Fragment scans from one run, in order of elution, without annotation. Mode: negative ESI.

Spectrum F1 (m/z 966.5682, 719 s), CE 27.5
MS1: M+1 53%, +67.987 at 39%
ProductMz;rel_int
91.9733;23
108.8935;15
112.9872;100
127.0830;15
296.9528;15
302.9935;15
369.7480;19
418.4929;16

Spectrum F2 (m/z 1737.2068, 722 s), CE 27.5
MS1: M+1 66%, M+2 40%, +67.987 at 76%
ProductMz;rel_int
125.9892;22
135.7369;21
188.4563;26
212.7618;29
305.2496;100
706.5296;43
742.7797;43
884.4122;44

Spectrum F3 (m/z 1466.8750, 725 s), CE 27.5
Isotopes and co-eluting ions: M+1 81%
ProductMz;rel_int
215.8652;19
260.0002;19
306.0844;100
667.2196;21
911.1990;22
1015.4421;23
1466.8639;61

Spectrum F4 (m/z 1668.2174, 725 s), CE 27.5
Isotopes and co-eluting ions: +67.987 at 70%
ProductMz;rel_int
132.5376;6
150.7143;5
225.1419;7
239.6794;9
283.2638;35
305.2488;100
796.5849;25
824.4713;12

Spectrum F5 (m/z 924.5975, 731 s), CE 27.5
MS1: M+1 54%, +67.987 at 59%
ProductMz;rel_int
91.9755;9
112.9872;100
305.2487;5
438.0456;3
646.3302;3
781.3505;4

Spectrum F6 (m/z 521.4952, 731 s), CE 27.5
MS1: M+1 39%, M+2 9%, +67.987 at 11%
ProductMz;rel_int
57.9460;4
91.9726;9
91.9784;6
371.7710;4
521.4944;100

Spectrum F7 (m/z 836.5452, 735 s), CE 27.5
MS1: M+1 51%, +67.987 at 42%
ProductMz;rel_int
66.0582;5
91.9774;16
199.1931;6
265.2036;6
281.2489;40
283.2636;36
305.2487;100
585.8447;6
700.5258;9
768.5614;10

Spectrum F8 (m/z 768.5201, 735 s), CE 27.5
ProductMz;rel_int
91.9765;6
140.0132;4
196.0389;4
281.2489;26
283.2643;40
305.2488;100
333.2788;3
480.3101;4

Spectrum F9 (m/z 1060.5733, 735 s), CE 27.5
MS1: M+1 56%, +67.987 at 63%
ProductMz;rel_int
77.0362;7
91.9766;35
112.9872;100
180.9740;11

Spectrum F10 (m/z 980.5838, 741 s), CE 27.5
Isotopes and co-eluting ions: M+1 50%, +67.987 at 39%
ProductMz;rel_int
91.9735;28
91.9798;13
112.9873;100
247.8428;8
304.1169;7
335.2541;7
340.2076;8
340.7359;9
441.4860;8
774.9360;8

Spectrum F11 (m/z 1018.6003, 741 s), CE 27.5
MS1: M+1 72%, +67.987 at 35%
ProductMz;rel_int
73.0581;11
91.9730;43
112.9017;11
112.9871;100
581.2606;12
621.2022;15
690.6902;14
861.5143;12
883.7058;13
1013.6969;13

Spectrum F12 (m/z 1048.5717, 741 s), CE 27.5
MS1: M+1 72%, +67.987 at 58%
ProductMz;rel_int
91.9739;100
112.9873;92
125.8838;17
362.9142;17
426.4820;18
468.2753;21
518.0322;21
533.9820;22
747.4749;29

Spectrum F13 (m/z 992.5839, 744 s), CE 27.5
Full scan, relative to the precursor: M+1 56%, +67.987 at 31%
ProductMz;rel_int
91.9768;15
112.9871;100
124.1250;4
131.1734;4
305.2487;7
473.8864;5
870.5814;5
930.9507;5

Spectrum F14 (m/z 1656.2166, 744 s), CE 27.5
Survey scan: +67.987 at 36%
ProductMz;rel_int
279.2337;93
283.2644;40
297.2797;28
305.2492;100
343.4903;11
704.8145;11
784.5919;42
796.5860;34
1623.5382;15
1630.5115;13

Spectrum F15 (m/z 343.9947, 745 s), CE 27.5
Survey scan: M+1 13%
ProductMz;rel_int
88.0085;17
91.9721;86
91.9788;82
227.9847;19
256.0168;47
300.0055;100
343.9959;56

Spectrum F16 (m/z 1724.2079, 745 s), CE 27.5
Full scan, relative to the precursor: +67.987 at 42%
ProductMz;rel_int
133.1738;57
185.2060;62
226.2756;79
266.4627;82
356.3551;77
432.7406;74
650.0668;97
653.7720;98
690.3235;90
825.8496;100

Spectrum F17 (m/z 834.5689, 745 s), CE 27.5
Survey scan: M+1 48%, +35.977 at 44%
ProductMz;rel_int
91.9774;87
279.2330;46
281.2485;89
282.2503;100
283.2572;65
284.2680;43
297.2784;43
329.2488;94
532.5513;27
645.0451;25

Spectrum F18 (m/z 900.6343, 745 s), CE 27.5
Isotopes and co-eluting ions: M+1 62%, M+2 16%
ProductMz;rel_int
89.0252;100
91.9734;35
112.9873;34
121.1382;9
165.9490;10
283.2668;13
305.2486;24
459.5396;10

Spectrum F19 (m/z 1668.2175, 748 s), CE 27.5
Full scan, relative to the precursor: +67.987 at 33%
ProductMz;rel_int
283.2646;35
284.2680;5
305.2490;100
306.2524;22
508.3377;10
796.5887;21
797.5913;15

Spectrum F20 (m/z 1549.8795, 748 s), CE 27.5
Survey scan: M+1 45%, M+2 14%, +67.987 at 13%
ProductMz;rel_int
158.0464;12
306.0833;68
307.0880;11
328.0657;32
638.4244;11
718.4085;9
1173.7976;11
1174.7892;16
1480.8823;26
1481.8879;100

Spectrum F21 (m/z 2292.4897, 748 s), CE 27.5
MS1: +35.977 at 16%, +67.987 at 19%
ProductMz;rel_int
306.0825;44
426.1445;6
507.8267;6
527.0140;5
872.3994;6
1173.8051;22
1271.3701;7
1480.8922;100
1481.9530;6
2224.2449;8

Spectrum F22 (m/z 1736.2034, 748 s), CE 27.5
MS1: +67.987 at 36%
ProductMz;rel_int
237.4506;26
246.7963;26
250.1304;31
305.2485;100
329.0436;30
419.4982;33
588.9083;38
612.8897;34
618.1195;32
1562.0165;40

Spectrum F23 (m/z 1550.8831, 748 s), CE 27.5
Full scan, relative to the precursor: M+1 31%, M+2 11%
ProductMz;rel_int
306.0837;81
307.0861;22
328.0656;37
533.7553;18
668.0616;24
745.2606;20
895.9435;18
1175.8115;33
1481.8837;28
1482.8984;100

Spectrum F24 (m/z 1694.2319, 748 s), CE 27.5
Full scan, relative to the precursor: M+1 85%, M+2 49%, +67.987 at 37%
ProductMz;rel_int
283.2650;55
284.8494;25
302.7717;23
305.2494;100
331.2648;86
358.6884;22
369.2350;27
648.3408;27
796.5851;37
1076.9026;30

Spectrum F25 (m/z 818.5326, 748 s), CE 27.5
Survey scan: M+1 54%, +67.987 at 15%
ProductMz;rel_int
91.9730;38
91.9792;12
259.2433;11
267.2332;10
281.2481;10
303.2334;100
452.8826;7
464.3134;15
646.5854;7
773.4561;7

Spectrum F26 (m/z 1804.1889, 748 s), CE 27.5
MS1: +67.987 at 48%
ProductMz;rel_int
153.3220;44
161.4004;53
168.9178;48
192.1107;49
240.1386;61
443.9483;67
481.4463;73
628.4406;79
861.8018;100
1572.7260;97

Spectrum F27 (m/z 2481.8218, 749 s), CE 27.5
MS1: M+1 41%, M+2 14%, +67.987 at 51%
ProductMz;rel_int
283.2646;27
300.8662;13
305.2488;100
306.2513;17
336.0875;14
663.4943;19
683.9173;17
796.5863;30
903.2716;17
981.6650;17

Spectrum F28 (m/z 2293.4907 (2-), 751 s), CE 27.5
ProductMz;rel_int
970.7221;7
1173.8037;14
1174.8099;5
1480.8898;100
1481.8932;41
1482.8848;3
3541.0825;3

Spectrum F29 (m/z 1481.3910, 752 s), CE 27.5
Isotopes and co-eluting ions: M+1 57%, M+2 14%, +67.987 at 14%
ProductMz;rel_int
113.0259;9
154.0520;8
158.0469;24
218.0677;8
262.0934;9
306.0834;100
646.6152;9
970.7197;10
1173.7986;19
1174.8032;9

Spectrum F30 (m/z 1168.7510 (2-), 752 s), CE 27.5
ProductMz;rel_int
283.2646;32
305.2482;100
406.0284;29
623.6632;29
643.8245;32
796.5869;49
831.7599;34
1441.7203;33
1480.8839;82
1481.8865;40

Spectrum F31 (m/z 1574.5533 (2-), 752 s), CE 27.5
ProductMz;rel_int
283.2639;31
305.2488;100
306.0833;31
306.2529;14
508.3402;12
796.5849;49
797.5869;18
1480.8906;100
1481.8882;64
1482.9156;13

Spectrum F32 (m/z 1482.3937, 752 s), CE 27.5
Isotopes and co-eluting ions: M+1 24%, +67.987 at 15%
ProductMz;rel_int
113.0259;9
116.0367;8
143.0362;8
158.0470;23
218.0676;9
262.0937;10
306.0833;100
307.0867;22
971.7220;9
1174.8013;20

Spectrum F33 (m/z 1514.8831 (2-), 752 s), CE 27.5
ProductMz;rel_int
306.0841;35
328.0660;14
506.7335;14
844.0373;7
1173.8026;17
1174.8291;9
1480.8864;100
1481.8896;61
1482.9017;12
1909.8219;10

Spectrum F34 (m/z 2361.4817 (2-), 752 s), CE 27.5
ProductMz;rel_int
529.3881;6
1173.8029;13
1342.6960;7
1404.0167;7
1480.8893;100
1481.8894;41
1502.8944;8
2371.6899;8
4543.8325;9

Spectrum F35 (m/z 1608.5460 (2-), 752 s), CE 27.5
ProductMz;rel_int
306.0833;23
506.8642;22
586.2755;20
1173.8007;27
1354.4259;18
1480.8989;100
1481.8976;69
1518.0304;21
1621.7542;28
2883.1821;22

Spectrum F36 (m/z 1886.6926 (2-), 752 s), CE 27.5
ProductMz;rel_int
306.0821;36
369.9868;6
443.4187;6
506.8819;10
581.6148;7
840.2777;7
1480.8904;100
1481.8816;44
1482.8885;11
1546.3730;8

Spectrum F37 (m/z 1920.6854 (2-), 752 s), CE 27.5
ProductMz;rel_int
306.0824;24
328.0657;6
359.6841;6
652.7374;8
1173.8096;16
1480.8877;100
1481.8979;54
1482.8876;13
2444.0886;10
3530.7983;10

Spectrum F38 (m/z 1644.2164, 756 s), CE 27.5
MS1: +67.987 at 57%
ProductMz;rel_int
281.2491;40
283.2634;53
305.2484;100
306.2522;28
309.2802;48
310.2836;19
581.5622;21
688.1803;21
1409.9731;25
1485.0863;23

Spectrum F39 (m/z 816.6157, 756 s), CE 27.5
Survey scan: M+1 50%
ProductMz;rel_int
91.9715;10
91.9777;16
140.8717;6
251.8696;6
279.2332;100
281.2491;15
307.2630;7
494.3627;6
700.0103;5
756.5936;10

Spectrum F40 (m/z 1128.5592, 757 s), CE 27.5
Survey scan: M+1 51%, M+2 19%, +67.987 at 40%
ProductMz;rel_int
91.9754;100
112.9868;74
198.1859;12
506.9536;14
516.8635;12
589.5177;14
717.2721;13
784.4716;14
899.1405;14
1114.9858;13

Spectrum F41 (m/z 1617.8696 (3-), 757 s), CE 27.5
ProductMz;rel_int
746.5724;31
769.6261;100
770.6265;41
772.5947;16
796.5964;45
1480.8896;17
1481.8854;44
2111.1963;13
2970.4902;17
3162.8901;13

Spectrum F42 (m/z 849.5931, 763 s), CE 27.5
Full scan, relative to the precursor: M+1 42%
ProductMz;rel_int
61.9882;100
91.9755;32
122.8924;8
281.2498;12
282.2527;12
364.7004;8
567.3312;9
673.0916;8
806.9741;9
849.5836;14

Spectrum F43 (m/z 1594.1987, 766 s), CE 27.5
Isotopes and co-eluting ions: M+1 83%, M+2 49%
ProductMz;rel_int
168.0437;8
255.2331;63
281.2488;100
283.2642;64
744.6152;10
746.5741;27
772.5891;33
868.1006;7
1080.3761;7
1414.0449;7

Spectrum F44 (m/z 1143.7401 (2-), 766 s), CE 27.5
ProductMz;rel_int
159.8220;23
281.2483;100
288.4104;35
330.5362;33
375.0511;38
772.5798;50
1454.8544;50
2066.8052;48

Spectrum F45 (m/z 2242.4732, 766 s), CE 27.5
ProductMz;rel_int
158.0472;8
306.0829;47
309.0291;5
343.9515;6
954.5080;7
1147.7729;24
1220.6787;7
1399.8098;8
1454.8778;100
1455.8767;48

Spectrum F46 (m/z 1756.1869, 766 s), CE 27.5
ProductMz;rel_int
190.0134;53
222.8837;57
281.2485;66
416.1472;73
526.8188;80
543.4954;92
603.5793;100
659.9015;71
900.0750;83
1109.8164;91

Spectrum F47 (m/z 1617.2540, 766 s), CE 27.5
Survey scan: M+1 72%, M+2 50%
ProductMz;rel_int
168.0433;8
211.5279;7
226.7063;8
236.4920;8
277.0561;8
281.2480;10
449.1328;11
454.0837;9
769.6215;100
1142.6901;12

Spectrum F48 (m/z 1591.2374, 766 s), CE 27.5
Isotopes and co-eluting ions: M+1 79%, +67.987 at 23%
ProductMz;rel_int
168.0444;7
281.2489;14
301.4129;6
344.9410;7
352.8965;7
676.3156;9
743.6080;100
782.9716;8
834.1986;10
957.9189;8

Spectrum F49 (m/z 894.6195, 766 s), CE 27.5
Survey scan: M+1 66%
ProductMz;rel_int
84.1126;14
91.9750;79
147.9663;17
152.1400;19
152.1632;17
168.0439;17
285.2554;22
297.2802;73
329.2469;100
581.8850;18

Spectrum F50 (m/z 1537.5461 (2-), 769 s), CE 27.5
ProductMz;rel_int
281.2490;100
282.2522;10
283.2651;29
306.0835;31
772.5892;57
773.5850;21
1147.7845;9
1454.8733;82
1455.8801;51
1456.8629;9

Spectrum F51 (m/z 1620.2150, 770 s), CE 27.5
ProductMz;rel_int
281.2489;100
283.2644;32
508.3411;7
772.5873;36

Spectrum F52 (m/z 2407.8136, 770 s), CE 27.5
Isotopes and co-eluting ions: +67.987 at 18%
ProductMz;rel_int
281.2488;100
282.2521;7
283.2643;31
508.3413;6
772.5875;51
773.5910;10

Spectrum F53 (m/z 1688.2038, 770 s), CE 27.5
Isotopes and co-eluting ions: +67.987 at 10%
ProductMz;rel_int
197.8136;7
281.2490;100
282.2515;21
283.2653;23
284.2675;10
374.5439;8
526.3002;10
540.6513;10
772.5914;26
773.5903;21

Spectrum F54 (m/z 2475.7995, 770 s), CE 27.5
ProductMz;rel_int
206.3357;8
281.2487;100
283.2642;36
387.2603;9
505.1377;9
513.7774;12
592.2457;11
772.5873;37
883.5801;13
1730.1605;12

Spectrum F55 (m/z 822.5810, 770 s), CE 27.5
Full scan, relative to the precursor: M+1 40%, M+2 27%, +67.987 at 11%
ProductMz;rel_int
91.9746;14
281.2488;100
283.2646;35
508.3414;4
772.5828;10

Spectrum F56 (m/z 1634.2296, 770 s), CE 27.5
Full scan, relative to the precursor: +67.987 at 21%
ProductMz;rel_int
281.2490;100
282.2535;28
283.2664;31
456.1750;7
772.5905;22
773.5934;16
825.2567;9
1083.0406;10
1153.2059;9
1217.2238;8

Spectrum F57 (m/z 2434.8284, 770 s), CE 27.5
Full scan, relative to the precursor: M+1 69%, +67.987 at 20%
ProductMz;rel_int
168.0436;11
281.2486;100
283.2642;17
772.5862;26
773.5919;14
795.6363;38
796.6465;36
797.6480;15
798.6223;13
1107.2275;10

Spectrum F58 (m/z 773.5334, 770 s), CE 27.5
ProductMz;rel_int
168.0441;5
224.0700;3
281.2487;100
282.2521;71
283.2644;34
284.2678;26

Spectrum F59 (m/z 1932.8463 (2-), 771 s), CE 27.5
ProductMz;rel_int
281.2487;100
282.2523;13
283.2642;21
306.0829;26
772.5839;55
773.5900;27
1148.7931;11
1454.8760;73
1455.8772;60
1456.8872;23

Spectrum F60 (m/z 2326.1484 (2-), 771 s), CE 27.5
ProductMz;rel_int
772.5832;65
773.5818;19
1218.2649;21
1392.3702;22
1454.8778;100
1455.8870;63
1692.6271;18
1693.0728;23
2361.5278;21
3240.7471;21

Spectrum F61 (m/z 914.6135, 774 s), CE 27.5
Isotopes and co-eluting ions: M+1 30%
ProductMz;rel_int
67.0179;9
80.0107;10
90.9545;10
91.9752;51
127.0025;100
216.7485;12
235.0242;15
281.2484;22
321.9830;13

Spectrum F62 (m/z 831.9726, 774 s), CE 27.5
ProductMz;rel_int
168.0440;3
281.2488;100
283.2643;33
508.3405;4
772.5864;6

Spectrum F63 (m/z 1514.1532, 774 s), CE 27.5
ProductMz;rel_int
133.8256;14
148.8307;17
150.6174;15
279.2325;100
280.2360;28
513.2974;17
799.2296;20
936.9419;18
973.7702;18
1007.0518;20

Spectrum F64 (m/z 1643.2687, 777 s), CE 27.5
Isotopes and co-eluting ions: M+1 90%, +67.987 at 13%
ProductMz;rel_int
168.0438;7
281.2485;8
283.2647;4
772.5908;3
795.6396;100

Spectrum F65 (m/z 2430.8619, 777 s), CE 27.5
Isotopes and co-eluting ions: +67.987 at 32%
ProductMz;rel_int
168.0435;7
281.2494;19
283.2641;5
344.7485;3
405.0880;3
772.5931;7
795.6398;100
796.6459;22
987.7205;4
2213.9724;4

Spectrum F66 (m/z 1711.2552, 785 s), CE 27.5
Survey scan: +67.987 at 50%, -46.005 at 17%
ProductMz;rel_int
160.2806;25
252.0292;30
263.2761;36
314.4903;31
432.1255;44
466.5853;40
505.3142;39
543.4081;41
795.6431;100
1259.9531;52

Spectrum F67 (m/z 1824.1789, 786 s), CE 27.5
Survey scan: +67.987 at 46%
ProductMz;rel_int
132.8946;38
136.0096;50
222.2730;47
248.9636;53
299.8465;51
312.8113;56
323.0903;61
509.0930;64
1524.1862;84
1720.9069;100

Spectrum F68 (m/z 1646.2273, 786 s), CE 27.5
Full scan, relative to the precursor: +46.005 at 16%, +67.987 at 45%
ProductMz;rel_int
168.0437;14
281.2489;100
283.2636;45
307.2643;58
772.5909;26
795.6352;11
796.6414;24
797.6422;21
798.6075;20
892.0172;12

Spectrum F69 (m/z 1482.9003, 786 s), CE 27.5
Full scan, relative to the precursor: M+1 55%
ProductMz;rel_int
158.0486;29
235.0840;20
252.9449;25
306.0825;100
429.4879;23
590.7274;30
1482.8961;71

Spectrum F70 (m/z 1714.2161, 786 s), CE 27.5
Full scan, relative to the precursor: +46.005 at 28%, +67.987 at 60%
ProductMz;rel_int
142.6469;46
145.6762;44
189.4174;48
283.0113;61
423.4161;63
445.7662;63
663.9411;65
1240.8175;100
1284.7167;80
1311.3344;86

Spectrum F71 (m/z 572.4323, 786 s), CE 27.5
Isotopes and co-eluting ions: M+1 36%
ProductMz;rel_int
91.9734;5
91.9783;4
233.1540;6
402.1678;5
549.9767;5
572.4315;100

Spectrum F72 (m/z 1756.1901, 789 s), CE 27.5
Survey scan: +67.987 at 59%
ProductMz;rel_int
124.0872;57
146.2938;57
191.2084;68
201.0909;66
370.0691;82
528.1177;83
602.2297;89
645.4027;88
1462.8230;100

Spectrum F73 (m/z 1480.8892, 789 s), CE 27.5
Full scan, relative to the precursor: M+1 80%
ProductMz;rel_int
254.2828;15
306.0840;82
371.2157;16
441.7332;16
1480.8882;100

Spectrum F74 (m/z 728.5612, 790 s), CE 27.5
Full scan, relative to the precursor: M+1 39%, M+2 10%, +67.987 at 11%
ProductMz;rel_int
91.9723;5
91.9782;6
279.2330;100
466.3321;6

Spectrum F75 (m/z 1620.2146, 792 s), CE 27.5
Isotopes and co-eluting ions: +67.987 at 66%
ProductMz;rel_int
127.6820;4
227.5349;4
258.0630;5
281.2485;100
281.2784;8
283.2648;33
366.5793;5
416.7998;5
465.2906;7
772.5828;33

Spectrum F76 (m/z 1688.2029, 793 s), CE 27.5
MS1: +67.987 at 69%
ProductMz;rel_int
145.8732;43
151.8753;43
177.6677;42
213.7165;51
281.2498;75
366.1675;62
426.8822;69
637.8671;68
724.7165;100
1119.5505;87

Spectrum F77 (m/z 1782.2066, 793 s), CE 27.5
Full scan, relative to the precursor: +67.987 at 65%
ProductMz;rel_int
126.4940;50
128.8532;67
132.2567;61
178.4315;69
191.5960;75
206.3371;82
276.3986;88
417.3433;100

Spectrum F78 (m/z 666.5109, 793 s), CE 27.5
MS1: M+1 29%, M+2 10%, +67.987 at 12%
ProductMz;rel_int
78.9595;15
91.9735;33
91.9788;13
152.9969;45
241.2174;100
288.2927;48
339.4074;16
377.2105;30
395.2219;16
412.2993;13

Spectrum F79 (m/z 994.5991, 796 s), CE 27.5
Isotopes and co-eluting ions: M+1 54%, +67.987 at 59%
ProductMz;rel_int
91.9731;11
91.9791;6
112.9871;100
148.0918;4
250.9346;3
316.1795;3
517.4081;4
672.9025;4
890.0160;4

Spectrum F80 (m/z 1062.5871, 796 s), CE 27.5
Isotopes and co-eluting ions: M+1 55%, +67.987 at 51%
ProductMz;rel_int
91.9759;21
112.9871;100
180.9745;6
232.2675;5
240.0327;5
397.7560;4
402.8215;5
531.8353;5
620.8019;5
769.2841;5

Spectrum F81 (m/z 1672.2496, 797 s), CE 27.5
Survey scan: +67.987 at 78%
ProductMz;rel_int
260.3340;13
262.2493;13
283.2648;19
287.5905;14
307.2649;100
308.2677;24
325.3821;14
565.0302;18
833.1637;17
1245.0750;19

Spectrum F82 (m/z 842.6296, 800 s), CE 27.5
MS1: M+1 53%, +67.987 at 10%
ProductMz;rel_int
65.9794;9
87.0096;12
91.9759;63
102.9899;10
305.2482;97
333.2796;100
392.7265;11
403.2991;11
494.3616;14
693.8995;12

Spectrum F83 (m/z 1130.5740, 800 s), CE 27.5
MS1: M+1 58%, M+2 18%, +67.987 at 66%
ProductMz;rel_int
91.9727;24
91.9791;15
112.9870;100
141.8624;7
180.9734;11
890.8243;9
924.2310;10

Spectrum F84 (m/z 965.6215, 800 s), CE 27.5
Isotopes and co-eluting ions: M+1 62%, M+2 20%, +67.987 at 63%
ProductMz;rel_int
69.0741;12
91.9737;66
91.9800;26
112.9871;100
273.9538;14
291.3075;15
311.2473;15
759.2375;17

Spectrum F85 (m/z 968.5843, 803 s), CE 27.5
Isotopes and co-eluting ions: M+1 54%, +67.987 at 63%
ProductMz;rel_int
91.9774;15
112.9871;100
127.8609;4
282.2872;3
508.2230;5
544.0950;4

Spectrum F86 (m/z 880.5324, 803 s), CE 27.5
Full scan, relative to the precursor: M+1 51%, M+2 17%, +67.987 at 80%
ProductMz;rel_int
81.1086;6
91.9755;28
187.9861;5
281.2482;100
283.2639;39
329.2473;8
409.0256;5
455.8426;6
546.0399;6
744.5512;18

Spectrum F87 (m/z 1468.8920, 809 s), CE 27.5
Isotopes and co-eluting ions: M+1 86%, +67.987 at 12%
ProductMz;rel_int
101.0258;16
158.0459;19
285.8571;13
306.0827;76
418.1105;14
1161.8022;22
1336.3593;15
1468.8859;100

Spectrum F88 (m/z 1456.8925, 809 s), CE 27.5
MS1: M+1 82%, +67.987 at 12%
ProductMz;rel_int
101.0253;22
218.0683;20
273.0901;22
276.6986;23
306.0834;100
416.9649;25
584.0764;24
622.6032;23
1350.2125;27
1456.8778;87

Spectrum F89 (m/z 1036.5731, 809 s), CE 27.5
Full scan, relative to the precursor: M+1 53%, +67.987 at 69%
ProductMz;rel_int
91.9715;11
91.9777;16
92.8688;5
112.9872;100

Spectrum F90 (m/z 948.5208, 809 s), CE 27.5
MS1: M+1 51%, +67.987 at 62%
ProductMz;rel_int
91.9761;90
112.9868;19
184.1374;18
187.0581;19
281.2476;100
283.2641;31
355.9185;22
425.9207;21
744.5592;40
904.7845;22

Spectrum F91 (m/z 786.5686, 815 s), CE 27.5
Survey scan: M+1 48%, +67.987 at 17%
ProductMz;rel_int
91.9760;10
281.2488;100
786.5687;4

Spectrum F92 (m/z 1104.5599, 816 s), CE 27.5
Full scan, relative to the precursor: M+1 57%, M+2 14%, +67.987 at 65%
ProductMz;rel_int
91.9731;25
91.9790;21
112.9872;100
180.9746;18
210.7795;9
499.2469;10
728.8958;11

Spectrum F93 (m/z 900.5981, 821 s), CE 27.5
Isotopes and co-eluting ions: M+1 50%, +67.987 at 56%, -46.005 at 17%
ProductMz;rel_int
91.9731;27
112.9871;100
125.0303;6
470.9693;6
527.3121;7

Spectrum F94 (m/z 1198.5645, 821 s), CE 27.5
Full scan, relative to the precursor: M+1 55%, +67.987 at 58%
ProductMz;rel_int
91.9730;17
91.9789;18
112.9872;100
180.9749;14
248.9609;28
269.1501;9
425.1997;9
455.0397;10
489.5173;10
920.1522;13

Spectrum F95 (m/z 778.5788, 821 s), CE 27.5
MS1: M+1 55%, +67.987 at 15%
ProductMz;rel_int
55.0339;9
56.9819;9
82.0398;12
91.9735;40
170.1443;12
285.2589;50
329.2488;100
391.1660;12
400.2808;11
466.3305;38

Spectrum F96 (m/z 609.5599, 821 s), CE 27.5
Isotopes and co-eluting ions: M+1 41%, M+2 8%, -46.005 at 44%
ProductMz;rel_int
91.9755;100
277.2343;31
478.7393;44
501.4849;34
563.5549;57

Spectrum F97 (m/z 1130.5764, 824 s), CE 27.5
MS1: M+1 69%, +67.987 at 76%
ProductMz;rel_int
91.9769;29
112.9872;100
180.9743;16
219.0210;6
248.9618;8
260.0986;7
366.1896;7
590.3663;6

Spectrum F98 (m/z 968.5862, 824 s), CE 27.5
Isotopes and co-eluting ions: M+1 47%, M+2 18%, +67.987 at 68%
ProductMz;rel_int
91.9766;38
112.9871;100
138.8643;9
262.8451;10
668.6395;10
730.5499;10
788.3625;10

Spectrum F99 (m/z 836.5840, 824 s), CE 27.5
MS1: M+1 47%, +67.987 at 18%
ProductMz;rel_int
91.9723;24
91.9781;19
247.2810;11
275.0976;12
303.2332;100
392.9831;11
713.3387;14
814.1516;13

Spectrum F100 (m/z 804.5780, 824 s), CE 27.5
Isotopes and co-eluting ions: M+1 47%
ProductMz;rel_int
74.0125;8
88.9568;8
91.9775;35
114.9194;9
220.1111;10
255.2333;36
281.2482;100
284.9188;11
409.3019;10

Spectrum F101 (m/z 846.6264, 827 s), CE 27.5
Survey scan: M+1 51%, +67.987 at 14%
ProductMz;rel_int
78.9596;4
91.9763;5
168.0444;8
281.2488;100
295.2653;9
297.2801;30
309.2807;4
329.2489;6
759.4124;3
786.6516;14

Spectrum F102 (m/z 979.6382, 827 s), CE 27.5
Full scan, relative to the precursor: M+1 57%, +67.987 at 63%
ProductMz;rel_int
91.9723;14
91.9785;22
112.9873;100
377.9065;7
568.0142;7
570.6920;8
783.6374;10

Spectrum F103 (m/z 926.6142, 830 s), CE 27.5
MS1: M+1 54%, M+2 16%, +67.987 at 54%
ProductMz;rel_int
91.9751;21
112.9871;100
182.9635;5
267.2364;5
296.7663;5
317.2185;5
534.6618;4
607.2482;4
701.8008;4
709.3884;5

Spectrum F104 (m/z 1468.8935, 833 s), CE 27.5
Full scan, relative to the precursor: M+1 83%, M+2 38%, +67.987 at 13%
ProductMz;rel_int
101.0255;10
116.0368;8
158.0469;22
218.0675;9
262.0934;9
306.0833;100
634.6165;11
958.7183;14
1161.7991;28
1468.8904;99

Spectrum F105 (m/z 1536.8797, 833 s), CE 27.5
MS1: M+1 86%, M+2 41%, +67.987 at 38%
ProductMz;rel_int
143.0365;7
158.0475;16
219.4022;8
306.0832;73
328.0659;30
332.3566;9
634.6090;8
958.7183;15
1161.8075;17
1468.8939;100

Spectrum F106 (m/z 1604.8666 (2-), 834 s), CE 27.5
ProductMz;rel_int
306.0832;22
328.0649;14
419.0613;7
747.9310;8
766.7784;8
979.4811;7
1161.8043;20
1168.7437;9
1468.8872;100
1678.2030;9

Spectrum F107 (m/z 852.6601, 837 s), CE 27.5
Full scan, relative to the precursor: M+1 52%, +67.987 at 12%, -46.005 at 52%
ProductMz;rel_int
71.0139;31
89.0252;59
91.9719;43
91.9779;100
101.0258;45
464.5186;36
611.8696;38
644.5980;57

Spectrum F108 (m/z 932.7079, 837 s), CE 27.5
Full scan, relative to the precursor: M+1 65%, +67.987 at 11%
ProductMz;rel_int
72.0145;30
89.0252;56
91.9730;100
110.8589;30
119.0366;38
140.1521;29
225.8464;33
236.2622;31
339.8950;31
436.3825;75

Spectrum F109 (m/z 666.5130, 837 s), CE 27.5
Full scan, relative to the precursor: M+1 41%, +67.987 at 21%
ProductMz;rel_int
78.9595;18
91.9751;26
147.9035;8
152.9977;42
165.0501;7
241.2175;100
288.2936;39
377.2101;22

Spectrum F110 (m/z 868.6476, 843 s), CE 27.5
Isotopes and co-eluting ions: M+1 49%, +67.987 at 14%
ProductMz;rel_int
91.9724;18
91.9783;17
132.1153;8
331.2645;100
494.3591;11
527.1169;9

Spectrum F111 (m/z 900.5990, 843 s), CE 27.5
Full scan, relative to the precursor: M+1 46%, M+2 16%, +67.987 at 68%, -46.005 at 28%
ProductMz;rel_int
91.9737;81
96.9957;17
106.0049;16
112.9873;100
180.1140;18
215.1087;17
217.8363;16
859.5936;21

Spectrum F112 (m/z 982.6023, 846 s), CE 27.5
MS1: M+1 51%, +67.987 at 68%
ProductMz;rel_int
91.9732;18
112.9871;100
115.0165;6
122.0210;6
126.0331;6
283.0280;6
331.2635;12
378.4256;7
530.6571;6

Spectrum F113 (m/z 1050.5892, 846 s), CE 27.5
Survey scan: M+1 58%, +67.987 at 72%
ProductMz;rel_int
91.9724;15
91.9783;13
112.9871;100
180.9751;11
243.0976;7
296.2673;7
372.0758;7
548.6406;9
645.2138;7

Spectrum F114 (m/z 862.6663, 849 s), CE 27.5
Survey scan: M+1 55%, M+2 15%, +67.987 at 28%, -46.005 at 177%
ProductMz;rel_int
71.0136;31
89.0253;81
91.9731;100
119.0365;52
144.9001;32
410.3631;90
601.8095;36

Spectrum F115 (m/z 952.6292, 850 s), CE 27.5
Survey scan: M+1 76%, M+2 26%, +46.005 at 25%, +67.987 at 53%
ProductMz;rel_int
73.1400;10
91.9751;69
112.9873;100
136.8728;13
210.4502;12

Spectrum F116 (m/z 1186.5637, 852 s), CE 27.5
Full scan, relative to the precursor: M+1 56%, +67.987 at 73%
ProductMz;rel_int
91.9767;18
112.9873;100
180.9739;13
220.2087;11
248.9616;19
288.0711;11
326.8925;11
461.3872;11
855.7802;12
1004.2805;13

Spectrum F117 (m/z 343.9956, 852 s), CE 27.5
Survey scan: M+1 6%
ProductMz;rel_int
91.9759;100
165.0548;19
256.0164;36
300.0054;46
343.9944;38

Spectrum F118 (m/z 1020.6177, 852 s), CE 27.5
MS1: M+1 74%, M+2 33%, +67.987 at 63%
ProductMz;rel_int
91.9719;37
91.9779;62
101.8665;18
109.9810;19
112.9868;100
119.1268;19
314.9611;19
651.0238;22
917.8259;22

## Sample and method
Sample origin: Mus musculus
Instrument: Thermo Q Exactive Orbitrap
This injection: treatment: vehicle; material: blood plasma; medium: linoleic acid-enriched diet; diet: LA; chromatography: Reversed phase; Thermo Acclaim C30 (150 x 2.1mm,3um); sample source: Plasma
Project: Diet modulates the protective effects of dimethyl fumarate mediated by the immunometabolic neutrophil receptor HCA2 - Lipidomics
